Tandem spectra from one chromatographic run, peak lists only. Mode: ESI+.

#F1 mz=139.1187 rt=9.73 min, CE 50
peaks = [(46.101, 219), (70.261, 256), (70.466, 230), (85.818, 221), (92.110, 999), (136.969, 234)]

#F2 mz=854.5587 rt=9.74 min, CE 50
peaks = [(94.080, 74), (112.100, 81), (131.118, 105), (239.106, 999), (240.110, 154), (241.102, 111), (277.060, 408), (279.062, 137), (497.144, 90), (498.153, 191), (515.153, 136), (557.163, 234), (566.124, 85), (616.174, 412)]

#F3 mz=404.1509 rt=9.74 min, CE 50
peaks = [(63.255, 249), (66.600, 211), (66.745, 258), (94.497, 236), (99.521, 224), (239.106, 999), (240.708, 263), (251.639, 284), (272.700, 236)]

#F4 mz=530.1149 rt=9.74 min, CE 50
peaks = [(93.017, 400), (135.084, 404), (146.183, 474), (157.134, 832), (262.006, 731), (264.002, 891), (272.710, 419), (292.019, 643), (293.025, 869), (295.024, 999), (366.958, 486), (525.167, 463)]

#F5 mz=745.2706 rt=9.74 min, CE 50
peaks = [(109.997, 851), (122.982, 880), (261.088, 999), (590.034, 925)]

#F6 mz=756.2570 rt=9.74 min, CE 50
peaks = [(87.312, 560), (94.308, 472), (94.325, 539), (161.561, 444), (162.660, 533), (166.399, 485), (277.059, 999), (374.050, 547)]

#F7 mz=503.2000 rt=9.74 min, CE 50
peaks = [(114.073, 57), (208.760, 65), (239.106, 320), (247.092, 999), (263.084, 85), (265.102, 97)]

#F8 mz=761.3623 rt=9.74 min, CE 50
peaks = [(94.726, 855), (169.932, 999), (182.266, 805), (228.424, 897), (523.095, 854)]

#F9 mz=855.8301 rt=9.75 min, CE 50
peaks = [(126.863, 474), (167.095, 469), (196.032, 655), (239.105, 999), (617.173, 586)]

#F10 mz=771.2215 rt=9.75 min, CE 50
peaks = [(201.017, 22), (264.980, 29), (293.011, 37), (295.025, 999), (336.051, 49), (533.124, 237)]

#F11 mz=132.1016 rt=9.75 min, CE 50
peaks = [(44.049, 123), (69.070, 90), (86.060, 34), (86.096, 999), (125.007, 25), (132.102, 29)]

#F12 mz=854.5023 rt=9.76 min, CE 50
peaks = [(131.118, 149), (239.106, 999), (240.108, 120), (241.103, 114), (277.060, 455), (279.061, 129), (477.257, 68), (497.141, 154), (498.153, 238), (515.152, 141), (557.163, 291), (564.394, 69), (580.264, 65), (616.178, 339), (624.003, 69)]

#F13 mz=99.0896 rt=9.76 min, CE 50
peaks = [(41.900, 722), (44.015, 999), (59.150, 808), (59.505, 702), (61.688, 811), (75.524, 707), (94.055, 948), (97.151, 711)]

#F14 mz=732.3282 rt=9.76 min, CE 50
peaks = [(78.819, 642), (86.760, 692), (100.574, 631), (158.423, 650), (228.427, 999), (415.807, 667), (485.544, 689), (657.306, 709)]

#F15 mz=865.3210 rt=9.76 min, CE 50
peaks = [(261.087, 999), (262.091, 158), (277.061, 577), (285.332, 112)]

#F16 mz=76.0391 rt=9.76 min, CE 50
peaks = [(75.633, 671), (76.040, 999)]

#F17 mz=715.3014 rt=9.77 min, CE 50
peaks = [(88.076, 45), (112.099, 21), (131.118, 114), (152.038, 33), (239.106, 999)]

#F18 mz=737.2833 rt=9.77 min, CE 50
peaks = [(157.133, 39), (261.088, 999)]

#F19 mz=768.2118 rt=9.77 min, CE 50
peaks = [(157.134, 337), (206.096, 213), (210.893, 178), (251.056, 207), (262.007, 865), (290.908, 182), (292.026, 999), (293.025, 387), (365.312, 207), (499.094, 230), (530.118, 599)]

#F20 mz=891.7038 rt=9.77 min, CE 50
peaks = [(106.816, 860), (298.549, 766), (339.936, 785), (479.553, 999)]

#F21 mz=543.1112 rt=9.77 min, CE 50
peaks = [(128.095, 148), (240.898, 159), (261.087, 179), (283.069, 169), (305.015, 999), (543.110, 173)]

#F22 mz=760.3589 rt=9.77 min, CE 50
peaks = [(217.258, 115), (239.107, 374), (261.089, 187), (283.071, 999), (284.073, 414), (448.381, 110), (641.282, 109)]

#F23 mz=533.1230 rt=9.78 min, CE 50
peaks = [(235.966, 23), (265.976, 36), (294.008, 35), (295.025, 76), (296.023, 999), (337.050, 68)]

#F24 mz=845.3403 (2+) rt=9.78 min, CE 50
peaks = [(162.725, 270), (175.446, 260), (185.775, 299), (239.106, 999), (261.088, 672), (266.715, 336)]

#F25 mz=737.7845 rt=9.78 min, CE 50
peaks = [(157.133, 38), (261.088, 999), (262.091, 62)]

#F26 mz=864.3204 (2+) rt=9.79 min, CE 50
peaks = [(261.087, 999), (277.062, 780), (280.201, 166), (929.152, 152)]

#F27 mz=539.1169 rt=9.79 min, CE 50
peaks = [(128.094, 85), (165.043, 53), (262.996, 60), (270.972, 64), (276.972, 59), (299.003, 109), (301.018, 999), (539.115, 126)]

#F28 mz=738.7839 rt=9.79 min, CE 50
peaks = [(157.133, 40), (261.088, 999), (262.091, 347), (263.084, 131)]

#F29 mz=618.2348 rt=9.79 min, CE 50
peaks = [(174.149, 480), (202.901, 437), (261.089, 999), (376.289, 414), (499.148, 639)]

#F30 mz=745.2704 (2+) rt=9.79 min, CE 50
peaks = [(261.087, 999), (277.060, 529), (1403.411, 210)]

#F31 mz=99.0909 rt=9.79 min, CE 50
peaks = [(65.830, 945), (84.793, 999)]

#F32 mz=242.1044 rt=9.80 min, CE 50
peaks = [(70.065, 117), (70.981, 58), (71.069, 59), (75.041, 52), (88.076, 121), (89.079, 89), (92.870, 55), (112.009, 54), (131.118, 93), (132.121, 185), (153.956, 59), (242.106, 999)]

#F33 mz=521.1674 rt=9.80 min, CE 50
peaks = [(186.831, 28), (261.088, 44), (283.070, 999), (362.336, 29)]

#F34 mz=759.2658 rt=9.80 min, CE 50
peaks = [(261.087, 80), (283.038, 22), (283.070, 999), (283.111, 33)]

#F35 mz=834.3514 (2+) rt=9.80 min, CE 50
peaks = [(187.723, 788), (202.294, 798), (247.678, 786), (326.690, 836), (1668.725, 999)]

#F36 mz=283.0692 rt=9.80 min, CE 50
peaks = [(70.065, 36), (88.076, 50), (131.118, 130), (152.038, 37), (239.106, 999), (283.069, 200)]

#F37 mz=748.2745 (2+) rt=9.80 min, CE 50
peaks = [(187.137, 239), (238.962, 214), (261.087, 919), (283.071, 999), (299.224, 264), (945.385, 318), (1385.212, 278)]

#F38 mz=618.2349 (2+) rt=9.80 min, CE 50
peaks = [(131.175, 947), (501.148, 999), (944.499, 969)]

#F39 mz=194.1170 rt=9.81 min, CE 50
peaks = [(58.065, 310), (107.050, 271), (135.044, 999), (179.993, 114), (194.117, 567)]

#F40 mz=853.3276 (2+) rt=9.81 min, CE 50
peaks = [(232.860, 706), (717.807, 999)]

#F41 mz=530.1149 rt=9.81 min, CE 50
peaks = [(59.081, 458), (129.900, 496), (262.007, 642), (293.024, 999), (310.139, 467), (394.441, 463)]

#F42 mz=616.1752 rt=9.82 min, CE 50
peaks = [(217.217, 70), (354.716, 93), (384.812, 70), (447.354, 79), (483.125, 135), (497.141, 407), (498.148, 910), (504.355, 77), (510.741, 97), (554.294, 67), (557.163, 825), (616.175, 999)]

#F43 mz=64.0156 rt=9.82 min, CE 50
peaks = [(44.492, 999), (55.019, 972)]

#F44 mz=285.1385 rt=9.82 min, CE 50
peaks = [(83.926, 298), (192.996, 348), (240.108, 720), (241.104, 999)]

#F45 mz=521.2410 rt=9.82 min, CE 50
peaks = [(67.087, 47), (98.013, 39), (261.089, 64), (283.070, 999)]

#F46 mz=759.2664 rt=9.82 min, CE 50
peaks = [(81.669, 228), (87.476, 286), (135.782, 277), (277.248, 242), (283.071, 999), (483.183, 253)]

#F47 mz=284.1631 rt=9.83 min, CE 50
peaks = [(131.118, 222), (189.829, 87), (239.106, 999), (240.109, 469), (250.006, 75)]

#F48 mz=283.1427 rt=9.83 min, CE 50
peaks = [(51.074, 639), (131.118, 543), (240.109, 980), (241.102, 999)]

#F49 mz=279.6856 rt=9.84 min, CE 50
peaks = [(58.065, 722), (70.065, 784), (84.081, 999), (148.861, 699), (183.147, 657), (211.894, 724), (211.918, 577)]

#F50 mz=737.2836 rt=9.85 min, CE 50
peaks = [(114.831, 250), (261.088, 999), (460.641, 238)]

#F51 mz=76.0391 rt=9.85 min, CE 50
peaks = [(56.779, 351), (76.039, 999)]

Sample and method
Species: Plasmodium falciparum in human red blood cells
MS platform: Thermo Orbitrap Exploris 240
Sample: time: 12 h; health: infected; strain: PfD7-GFP; treatment: vehicle (DMSO); material: red blood cells; chromatography: HILIC; Atlantis Premier BEH Z-HILIC (100 x 2.1mm, 1.7um)
Dataset: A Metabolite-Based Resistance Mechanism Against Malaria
